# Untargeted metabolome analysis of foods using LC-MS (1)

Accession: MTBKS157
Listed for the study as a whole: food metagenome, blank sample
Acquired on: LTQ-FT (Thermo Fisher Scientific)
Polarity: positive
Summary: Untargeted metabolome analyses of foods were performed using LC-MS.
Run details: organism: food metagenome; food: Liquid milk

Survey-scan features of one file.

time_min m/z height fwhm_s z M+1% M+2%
43.78 1108.538 1.6e5 13 2 103 -
43.78 730.464 1.5e5 16 3 167 -
43.78 739.359 1.0e5 13 3 110 -
43.78 796.686 1.0e5 18 1 36 -
43.78 773.802 9.8e4 9 1 63 -
43.78 690.497 9.1e4 7 - - -
43.78 613.777 8.8e4 15 - - -
43.78 645.004 8.7e4 11 2 119 -
43.78 817.244 7.2e4 15 - - -
43.78 1298.095 7.0e4 22 - - -
43.78 975.622 6.5e4 24 3 97 -
43.78 789.135 6.3e4 7 - - -
43.78 552.401 5.8e4 7 - - -
43.78 1135.835 5.1e4 22 2 80 -
43.78 878.560 5.0e4 15 2 72 -
43.78 394.576 4.9e4 13 - - -
43.78 975.730 4.7e4 30 - - -
43.78 819.246 4.4e4 15 - - -
43.78 826.425 4.2e4 33 - - -
43.78 882.150 4.1e4 17 - - -
43.78 881.849 4.0e4 15 - - -
43.78 975.842 3.8e4 31 - - -
43.78 460.336 3.7e4 7 - - -
43.78 801.953 3.4e4 20 - - -
43.78 749.142 3.4e4 26 - - -
43.78 674.814 3.2e4 13 - - -
43.78 802.133 3.1e4 11 - - -
43.81 1252.364 3.8e5 18 - - -
43.81 1095.946 3.4e5 16 - - -
43.81 1123.589 2.9e5 17 - - -
43.81 817.701 2.0e5 15 - - -
43.81 899.273 1.9e5 15 - - -
43.81 877.159 1.6e5 16 - - -
43.81 878.755 1.3e5 16 1 38 -
43.81 665.210 1.3e5 13 - - -
43.81 1251.364 1.3e5 20 - - -
43.81 973.505 9.2e4 13 1 90 -
43.81 826.517 7.3e4 16 - - -
43.81 878.359 6.8e4 20 - - -
43.81 908.867 6.3e4 19 - - -
